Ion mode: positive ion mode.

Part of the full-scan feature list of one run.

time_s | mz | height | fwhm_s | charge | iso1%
817 | 447.255 | 1.5e2 | 12 | 1 | 30
817 | 539.195 | 1.2e2 | 11 | - | -
818 | 505.259 | 8.8e1 | 12 | 1 | 37
841 | 184.990 | 8.0e1 | 34 | - | -
846 | 184.991 | 6.8e1 | 10 | - | -
849 | 279.235 | 1.2e2 | 4 | - | -
849 | 139.991 | 8.4e1 | 108 | - | -
854 | 531.404 | 6.5e1 | 8 | - | -
858 | 599.413 | 9.0e1 | 4 | - | -
858 | 616.420 | 8.9e1 | 4 | - | -
858 | 600.422 | 7.9e1 | 4 | 1 | 40
859 | 617.425 | 9.3e1 | 4 | 1 | 34
859 | 616.410 | 6.3e1 | 6 | - | -
862 | 143.962 | 5.8e1 | 12 | - | -
869 | 139.991 | 9.1e1 | 22 | - | -
877 | 243.889 | 5.8e1 | 18 | - | -
880 | 465.264 | 8.1e1 | 18 | - | -
881 | 637.305 | 7.8e1 | 3 | - | -
881 | 447.254 | 7.7e1 | 19 | 1 | 32
897 | 243.891 | 8.3e1 | 12 | - | -
903 | 186.983 | 5.8e1 | 7 | - | -
904 | 182.968 | 5.9e1 | 24 | - | -
907 | 111.017 | 8.3e2 | 62 | - | -
907 | 507.272 | 1.0e2 | 22 | - | -
908 | 115.968 | 6.9e1 | 44 | - | -
908 | 112.017 | 4.4e2 | 55 | - | -
908 | 113.018 | 9.2e1 | 44 | - | -
909 | 139.991 | 1.9e2 | 52 | - | -
909 | 313.276 | 1.6e2 | 23 | 1 | 29
911 | 184.990 | 1.2e2 | 71 | - | -
911 | 541.210 | 6.2e1 | 22 | - | -
912 | 186.985 | 6.5e1 | 23 | - | -
912 | 141.983 | 1.1e2 | 11 | - | -
912 | 112.520 | 9.1e1 | 46 | - | -
913 | 100.509 | 2.2e2 | 48 | - | -
913 | 140.997 | 9.9e1 | 40 | - | -
914 | 101.072 | 6.2e1 | 23 | - | -
917 | 143.964 | 1.1e2 | 54 | - | -
917 | 111.523 | 1.6e2 | 47 | - | -
918 | 243.888 | 9.2e1 | 7 | - | -
919 | 593.279 | 1.1e2 | 3 | - | -
922 | 100.013 | 6.4e1 | 45 | - | -
923 | 182.967 | 6.1e1 | 3 | - | -
924 | 243.890 | 8.0e1 | 21 | - | -
926 | 182.970 | 7.0e1 | 4 | - | -
932 | 592.589 | 5.7e1 | 4 | - | -
933 | 552.551 | 6.4e1 | 9 | - | -
934 | 564.554 | 5.9e1 | 20 | - | -
934 | 144.986 | 6.0e1 | 41 | - | -
936 | 617.425 | 5.4e1 | 5 | 1 | 52
938 | 140.999 | 6.0e1 | 19 | - | -
939 | 576.550 | 5.5e1 | 12 | - | -
940 | 141.985 | 6.7e1 | 5 | - | -
940 | 550.536 | 5.6e1 | 14 | - | -
941 | 338.344 | 3.3e2 | 9 | 1 | 27
941 | 406.334 | 2.0e2 | 6 | - | -
941 | 578.571 | 5.5e1 | 15 | 1 | 57
942 | 384.350 | 1.1e2 | 9 | - | -
943 | 143.965 | 7.2e1 | 8 | - | -
943 | 564.547 | 6.3e1 | 8 | - | -
943 | 562.534 | 5.9e1 | 27 | 1 | 56
944 | 578.563 | 5.7e1 | 6 | - | -
944 | 937.587 | 7.1e1 | 11 | - | -
945 | 243.888 | 6.5e1 | 14 | - | -
946 | 566.572 | 6.5e1 | 20 | 1 | 56
947 | 608.615 | 5.5e1 | 7 | - | -
948 | 608.608 | 6.3e1 | 4 | - | -
948 | 395.228 | 1.1e2 | 5 | - | -
949 | 592.582 | 7.1e1 | 24 | - | -
949 | 552.553 | 6.2e1 | 10 | - | -
949 | 144.988 | 5.5e1 | 9 | - | -
949 | 620.615 | 5.7e1 | 33 | - | -
950 | 594.598 | 6.9e1 | 36 | - | -
950 | 144.984 | 6.2e1 | 12 | - | -
952 | 550.537 | 6.0e1 | 14 | - | -
954 | 564.552 | 6.7e1 | 16 | - | -
954 | 610.630 | 5.9e1 | 6 | - | -
956 | 566.571 | 6.2e1 | 8 | - | -
957 | 338.347 | 8.6e1 | 23 | - | -
957 | 604.583 | 5.9e1 | 4 | - | -
958 | 284.298 | 1.5e2 | 5 | - | -
958 | 580.583 | 7.2e1 | 27 | - | -
959 | 606.597 | 7.7e1 | 9 | - | -
959 | 634.624 | 5.5e1 | 17 | - | -
960 | 566.563 | 8.3e1 | 11 | - | -
960 | 599.422 | 6.7e1 | 5 | - | -
960 | 592.578 | 6.8e1 | 5 | - | -
961 | 554.567 | 5.8e1 | 5 | - | -
961 | 564.548 | 7.3e1 | 12 | - | -
962 | 367.288 | 8.4e1 | 4 | - | -
962 | 310.313 | 4.8e2 | 5 | 1 | 25
963 | 632.611 | 5.6e1 | 45 | - | -
964 | 608.609 | 6.1e1 | 20 | - | -
964 | 618.599 | 5.6e1 | 42 | - | -
965 | 594.601 | 7.0e1 | 9 | 1 | 55
965 | 554.573 | 5.8e1 | 6 | - | -
965 | 622.634 | 5.4e1 | 9 | - | -
966 | 592.585 | 7.3e1 | 6 | 1 | 56
966 | 608.619 | 5.7e1 | 5 | - | -
967 | 580.586 | 6.8e1 | 6 | - | -
967 | 552.552 | 7.2e1 | 27 | - | -
967 | 620.610 | 6.4e1 | 9 | 1 | 62
967 | 566.571 | 6.2e1 | 6 | - | -
968 | 604.585 | 5.5e1 | 6 | - | -
969 | 568.581 | 5.9e1 | 44 | - | -
970 | 564.556 | 5.5e1 | 6 | - | -
970 | 550.534 | 5.7e1 | 8 | - | -
971 | 336.330 | 1.4e2 | 4 | - | -
971 | 538.539 | 5.7e1 | 12 | - | -
971 | 648.640 | 5.5e1 | 21 | - | -
972 | 590.565 | 6.6e1 | 43 | - | -
972 | 606.601 | 6.6e1 | 15 | - | -
973 | 580.584 | 7.2e1 | 9 | 1 | 58
973 | 594.595 | 7.0e1 | 3 | - | -
974 | 578.567 | 6.7e1 | 47 | - | -
974 | 566.562 | 6.5e1 | 3 | - | -
974 | 622.626 | 6.2e1 | 34 | - | -
974 | 608.616 | 6.2e1 | 4 | - | -
975 | 582.596 | 6.4e1 | 47 | - | -
976 | 604.577 | 5.8e1 | 8 | - | -
976 | 618.601 | 5.8e1 | 8 | - | -
976 | 633.158 | 5.6e1 | 4 | - | -
977 | 564.550 | 5.9e1 | 6 | - | -
978 | 566.569 | 6.0e1 | 7 | - | -
978 | 338.343 | 5.7e1 | 11 | - | -
978 | 576.547 | 5.6e1 | 21 | - | -
979 | 607.302 | 6.2e1 | 3 | - | -
981 | 144.986 | 8.1e1 | 76 | - | -
981 | 594.597 | 6.9e1 | 25 | - | -
981 | 610.623 | 5.5e1 | 6 | - | -
982 | 580.577 | 7.7e1 | 6 | - | -
983 | 552.551 | 5.7e1 | 19 | - | -
984 | 606.593 | 7.5e1 | 13 | - | -
985 | 646.615 | 5.6e1 | 5 | - | -
986 | 636.646 | 5.8e1 | 27 | - | -
986 | 618.597 | 5.5e1 | 17 | - | -
987 | 338.342 | 6.0e1 | 5 | - | -
988 | 660.644 | 5.7e1 | 32 | - | -
990 | 592.580 | 7.2e1 | 20 | - | -
991 | 610.184 | 6.6e1 | 7 | - | -
993 | 580.587 | 7.3e1 | 11 | - | -
993 | 606.602 | 6.5e1 | 4 | - | -
994 | 608.614 | 6.4e1 | 17 | - | -
995 | 101.072 | 1.6e2 | 76 | - | -
998 | 634.627 | 6.7e1 | 29 | 1 | 54
998 | 608.606 | 6.4e1 | 6 | - | -
999 | 606.590 | 6.5e1 | 5 | - | -
999 | 578.565 | 6.6e1 | 22 | - | -
1000 | 413.266 | 9.2e2 | 3 | 1 | 33
1000 | 391.285 | 7.1e2 | 4 | 1 | 28
1000 | 803.547 | 2.2e2 | 2 | 1 | 40
1000 | 149.026 | 2.1e2 | 3 | - | -
1000 | 429.245 | 7.4e1 | 4 | - | -
1000 | 415.284 | 6.9e1 | 4 | - | -
1000 | 167.037 | 5.7e1 | 4 | - | -
1001 | 429.252 | 7.1e1 | 4 | - | -
1002 | 393.301 | 2.6e2 | 4 | 1 | 27
1003 | 606.599 | 6.9e1 | 14 | - | -
1004 | 590.561 | 5.8e1 | 11 | - | -
1005 | 552.557 | 5.8e1 | 6 | - | -
1005 | 632.611 | 5.7e1 | 13 | - | -
1005 | 648.639 | 5.6e1 | 11 | - | -
1008 | 594.593 | 5.8e1 | 9 | - | -
1010 | 413.272 | 1.6e2 | 12 | - | -
1010 | 608.605 | 6.5e1 | 6 | - | -
1011 | 536.176 | 5.7e1 | 7 | - | -
1012 | 580.580 | 6.5e1 | 8 | - | -
1012 | 606.592 | 6.8e1 | 7 | - | -
1012 | 650.648 | 5.9e1 | 10 | - | -
1013 | 620.604 | 6.2e1 | 10 | - | -
1015 | 576.550 | 5.5e1 | 14 | - | -
1016 | 594.597 | 5.8e1 | 5 | - | -
1016 | 646.620 | 5.5e1 | 4 | - | -
1017 | 580.573 | 6.1e1 | 6 | - | -
1018 | 636.640 | 6.0e1 | 18 | - | -
1019 | 957.559 | 7.8e1 | 5 | - | -
1019 | 608.615 | 6.2e1 | 4 | - | -
1020 | 675.680 | 4.2e2 | 3 | 1 | 58
1020 | 250.182 | 2.6e2 | 3 | - | -
1020 | 340.358 | 1.7e2 | 4 | - | -
1020 | 228.200 | 1.5e2 | 3 | - | -
1021 | 338.786 | 3.1e2 | 2 | - | -
1021 | 321.318 | 2.4e2 | 3 | - | -
1021 | 406.332 | 1.4e2 | 4 | 1 | 36
1021 | 954.622 | 1.5e2 | 7 | 1 | 52
1022 | 959.578 | 4.4e2 | 8 | 1 | 64
1022 | 312.334 | 1.1e2 | 4 | - | -
1022 | 562.534 | 5.7e1 | 9 | - | -
1023 | 648.648 | 6.2e1 | 3 | - | -
1023 | 893.490 | 5.7e1 | 7 | 1 | 48
1023 | 596.606 | 6.5e1 | 7 | - | -
1024 | 566.565 | 6.8e1 | 10 | - | -
1024 | 650.658 | 6.3e1 | 8 | - | -
1024 | 608.608 | 9.3e1 | 13 | - | -
1024 | 604.580 | 8.5e1 | 11 | - | -
1024 | 933.522 | 7.6e1 | 11 | 1 | 60
1024 | 688.675 | 6.2e1 | 5 | - | -
1024 | 624.636 | 6.0e1 | 8 | - | -
1025 | 634.628 | 7.9e1 | 10 | - | -
1025 | 576.548 | 7.0e1 | 46 | 1 | 58
1025 | 568.580 | 6.5e1 | 8 | - | -
1026 | 578.563 | 8.5e1 | 18 | 1 | 54
1026 | 658.620 | 6.4e1 | 11 | - | -
1027 | 622.626 | 9.6e1 | 19 | 1 | 49
1027 | 564.550 | 7.0e1 | 5 | - | -
1027 | 635.625 | 6.1e1 | 6 | - | -
1027 | 609.610 | 6.0e1 | 16 | - | -
1027 | 606.600 | 9.2e1 | 15 | - | -
1027 | 632.612 | 7.6e1 | 11 | - | -
1027 | 610.616 | 7.1e1 | 10 | - | -
1027 | 652.673 | 5.7e1 | 4 | - | -
1028 | 646.626 | 7.5e1 | 15 | - | -
1028 | 603.559 | 5.6e1 | 11 | - | -
1028 | 662.650 | 6.7e1 | 20 | 1 | 50
1029 | 605.570 | 5.5e1 | 6 | - | -
1029 | 763.523 | 4.5e2 | 6 | - | -
1029 | 607.597 | 5.8e1 | 8 | - | -
1030 | 764.538 | 6.7e2 | 7 | 1 | 49
1030 | 742.501 | 1.6e2 | 7 | 1 | 60
1030 | 680.487 | 8.3e1 | 9 | - | -
1030 | 596.614 | 7.1e1 | 5 | - | -
1030 | 554.558 | 6.9e1 | 9 | - | -
1030 | 540.546 | 5.4e1 | 6 | - | -
1030 | 750.525 | 1.3e3 | 6 | 1 | 50
1030 | 685.440 | 4.8e2 | 6 | 1 | 47
1030 | 708.515 | 4.8e2 | 6 | 1 | 47
1030 | 694.501 | 4.0e2 | 6 | 1 | 53
1030 | 663.459 | 3.7e2 | 6 | 1 | 46
1030 | 747.531 | 1.3e2 | 6 | 1 | 57
1030 | 580.580 | 8.2e1 | 34 | - | -
1031 | 604.570 | 6.5e1 | 3 | - | -
1032 | 620.613 | 8.6e1 | 35 | - | -
1032 | 582.596 | 7.5e1 | 40 | - | -
1032 | 579.559 | 6.0e1 | 2 | - | -
1033 | 660.646 | 7.2e1 | 8 | - | -
1033 | 616.575 | 6.2e1 | 10 | - | -
1033 | 595.601 | 6.0e1 | 5 | - | -
1034 | 552.547 | 6.9e1 | 14 | - | -
1034 | 568.569 | 6.8e1 | 8 | - | -
1034 | 676.647 | 6.5e1 | 5 | - | -
1034 | 621.606 | 6.2e1 | 14 | - | -
1034 | 538.534 | 6.0e1 | 23 | - | -
1034 | 649.643 | 5.4e1 | 7 | - | -
1035 | 596.606 | 7.8e1 | 12 | 1 | 50
1035 | 564.552 | 6.6e1 | 7 | - | -
1035 | 581.582 | 5.7e1 | 15 | - | -
1035 | 591.554 | 5.6e1 | 4 | - | -
1035 | 649.631 | 6.4e1 | 8 | - | -
1035 | 554.566 | 5.7e1 | 17 | 1 | 48
1036 | 592.586 | 7.1e1 | 5 | - | -
1036 | 618.595 | 8.0e1 | 29 | - | -
1036 | 664.668 | 7.3e1 | 20 | - | -
1036 | 593.579 | 6.5e1 | 8 | - | -
1036 | 550.535 | 5.9e1 | 32 | - | -
1037 | 182.196 | 5.7e1 | 18 | - | -
1037 | 608.615 | 8.7e1 | 6 | - | -
1037 | 564.545 | 7.7e1 | 9 | - | -
1037 | 638.658 | 5.5e1 | 6 | - | -
1038 | 606.594 | 9.9e1 | 36 | - | -
1038 | 604.580 | 8.1e1 | 20 | - | -
1038 | 562.536 | 5.8e1 | 23 | - | -
1038 | 609.614 | 5.8e1 | 6 | - | -
1039 | 690.678 | 6.0e1 | 7 | - | -
1039 | 566.562 | 8.1e1 | 10 | 1 | 57
1040 | 602.563 | 5.5e1 | 9 | - | -
1040 | 692.679 | 5.5e1 | 6 | - | -
1040 | 592.579 | 8.6e1 | 54 | - | -
1040 | 636.644 | 8.5e1 | 20 | - | -
1040 | 591.562 | 6.3e1 | 28 | - | -
1040 | 644.599 | 6.1e1 | 7 | - | -
1041 | 660.635 | 7.5e1 | 8 | - | -
1041 | 618.588 | 7.4e1 | 3 | - | -
1041 | 621.614 | 6.6e1 | 9 | - | -
1041 | 566.570 | 6.9e1 | 4 | - | -
1041 | 650.658 | 6.8e1 | 13 | - | -
1041 | 607.600 | 6.5e1 | 7 | - | -
1042 | 616.584 | 5.8e1 | 8 | - | -
1042 | 676.662 | 6.4e1 | 8 | - | -
1042 | 633.615 | 5.7e1 | 9 | - | -
1043 | 618.595 | 8.2e1 | 10 | - | -
1044 | 594.593 | 9.5e1 | 27 | - | -
1044 | 664.655 | 6.9e1 | 6 | 1 | 67
1045 | 662.650 | 7.6e1 | 9 | - | -
1045 | 666.677 | 7.0e1 | 6 | - | -
1045 | 568.578 | 6.3e1 | 11 | - | -
1045 | 579.561 | 5.9e1 | 15 | - | -
1045 | 647.620 | 5.6e1 | 13 | - | -
1045 | 690.680 | 5.5e1 | 5 | - | -
1046 | 764.526 | 6.5e1 | 2 | - | -
1046 | 590.563 | 7.3e1 | 12 | - | -
1046 | 564.551 | 6.6e1 | 8 | - | -
1047 | 692.424 | 6.8e1 | 3 | - | -
1047 | 628.580 | 5.6e1 | 11 | - | -
1047 | 797.520 | 2.6e3 | 3 | 1 | 47
1047 | 792.566 | 7.3e2 | 3 | 1 | 54
1047 | 771.469 | 3.7e2 | 3 | 1 | 45
1047 | 731.439 | 2.8e2 | 3 | 1 | 37
1047 | 813.498 | 2.2e2 | 4 | 1 | 50
1047 | 691.410 | 2.0e2 | 4 | - | -
1047 | 613.492 | 1.8e2 | 3 | - | -
1047 | 806.586 | 1.7e2 | 4 | 1 | 54
1047 | 753.412 | 1.4e2 | 3 | - | -
1047 | 865.505 | 1.0e2 | 3 | 1 | 52
1047 | 766.513 | 8.4e1 | 4 | - | -
1047 | 833.476 | 7.2e1 | 4 | - | -
1048 | 621.606 | 6.4e1 | 8 | - | -
1048 | 674.661 | 6.1e1 | 5 | - | -
1049 | 622.625 | 8.4e1 | 15 | - | -
1049 | 616.577 | 6.3e1 | 15 | - | -
1049 | 662.663 | 6.2e1 | 7 | - | -
1049 | 632.605 | 8.7e1 | 19 | - | -
1050 | 610.615 | 7.8e1 | 5 | - | -
1050 | 676.668 | 6.7e1 | 6 | 1 | 49
1050 | 750.545 | 6.3e1 | 3 | - | -
1050 | 635.620 | 5.4e1 | 4 | - | -
1050 | 536.516 | 5.4e1 | 10 | - | -
1051 | 650.655 | 7.7e1 | 4 | - | -
1051 | 554.558 | 6.6e1 | 3 | - | -
1051 | 680.661 | 5.8e1 | 3 | - | -
1051 | 562.541 | 5.6e1 | 6 | - | -
1051 | 646.624 | 8.9e1 | 17 | - | -
1051 | 632.611 | 8.2e1 | 4 | - | -
1051 | 638.639 | 6.4e1 | 3 | - | -
1051 | 182.196 | 6.3e1 | 9 | - | -
1051 | 688.662 | 5.8e1 | 21 | - | -
1051 | 631.587 | 5.7e1 | 10 | - | -
1052 | 576.543 | 6.0e1 | 5 | - | -
1052 | 764.539 | 5.4e1 | 11 | - | -
1052 | 634.628 | 9.0e1 | 11 | 1 | 58
1052 | 552.549 | 7.1e1 | 21 | - | -
1052 | 550.530 | 6.2e1 | 15 | - | -
1052 | 658.627 | 5.6e1 | 17 | - | -
1052 | 595.592 | 5.5e1 | 9 | - | -
1053 | 648.639 | 8.2e1 | 32 | - | -
1053 | 610.626 | 7.1e1 | 13 | - | -
1053 | 564.546 | 6.5e1 | 3 | - | -
1053 | 650.650 | 7.1e1 | 9 | - | -
1053 | 660.640 | 6.3e1 | 6 | - | -
1053 | 644.605 | 5.7e1 | 11 | - | -
1054 | 666.679 | 5.9e1 | 3 | - | -
1055 | 632.600 | 7.2e1 | 6 | - | -
1055 | 652.656 | 6.6e1 | 8 | - | -
1056 | 634.618 | 8.7e1 | 6 | - | -
1056 | 620.613 | 7.9e1 | 8 | - | -
1056 | 590.557 | 6.6e1 | 3 | - | -
1056 | 674.657 | 5.8e1 | 3 | - | -
1057 | 676.664 | 6.4e1 | 9 | 1 | 54
1057 | 158.970 | 5.5e1 | 10 | - | -
1058 | 610.612 | 8.7e1 | 3 | - | -
1058 | 226.958 | 6.5e1 | 11 | - | -
1058 | 648.631 | 8.1e1 | 4 | - | -
1059 | 622.614 | 8.7e1 | 6 | - | -
1059 | 750.524 | 6.7e1 | 8 | - | -
1059 | 633.606 | 6.2e1 | 16 | - | -
1059 | 265.970 | 5.5e1 | 6 | - | -
1060 | 660.631 | 8.1e1 | 6 | - | -
1060 | 596.600 | 7.8e1 | 10 | - | -
1061 | 636.640 | 8.2e1 | 10 | - | -
1061 | 602.562 | 6.6e1 | 16 | - | -
1061 | 617.564 | 5.5e1 | 3 | - | -
1061 | 662.647 | 7.2e1 | 7 | - | -
1061 | 642.588 | 5.6e1 | 4 | - | -
1062 | 590.566 | 7.7e1 | 11 | - | -
1062 | 618.595 | 8.6e1 | 14 | - | -
1062 | 648.641 | 8.0e1 | 8 | - | -
1062 | 604.578 | 7.4e1 | 11 | - | -
1062 | 610.623 | 7.3e1 | 9 | - | -
1062 | 607.597 | 7.3e1 | 25 | - | -
1062 | 550.537 | 5.9e1 | 8 | - | -
1063 | 608.604 | 1.1e2 | 15 | - | -
1063 | 620.608 | 9.3e1 | 9 | - | -
1063 | 634.623 | 8.8e1 | 4 | - | -
1063 | 631.593 | 6.5e1 | 8 | - | -
1063 | 672.636 | 6.0e1 | 5 | - | -
1063 | 624.634 | 7.3e1 | 15 | - | -
1063 | 605.577 | 6.7e1 | 29 | - | -
1063 | 647.624 | 5.9e1 | 10 | - | -
1064 | 592.581 | 8.5e1 | 18 | - | -
1064 | 650.654 | 6.4e1 | 6 | - | -
1064 | 568.581 | 6.3e1 | 7 | - | -
1064 | 656.610 | 5.5e1 | 9 | - | -
1064 | 622.622 | 1.0e2 | 5 | - | -
1064 | 662.659 | 8.0e1 | 10 | - | -
1064 | 566.565 | 7.9e1 | 22 | - | -
1064 | 603.560 | 6.1e1 | 16 | - | -
1064 | 581.575 | 5.9e1 | 4 | - | -
1065 | 632.606 | 8.7e1 | 11 | - | -
1065 | 578.561 | 7.6e1 | 7 | - | -
1065 | 582.595 | 6.8e1 | 7 | - | -
1065 | 538.536 | 5.7e1 | 28 | - | -
1065 | 564.553 | 7.8e1 | 12 | - | -
1065 | 660.644 | 6.1e1 | 6 | - | -
1065 | 602.553 | 5.8e1 | 6 | - | -
1065 | 554.572 | 5.7e1 | 6 | - | -
1066 | 621.604 | 6.6e1 | 11 | - | -
1066 | 652.657 | 6.3e1 | 4 | - | -
1066 | 616.572 | 6.1e1 | 10 | - | -
1066 | 593.577 | 6.1e1 | 16 | - | -
1066 | 577.550 | 5.9e1 | 11 | - | -
1066 | 664.678 | 8.0e1 | 3 | - | -
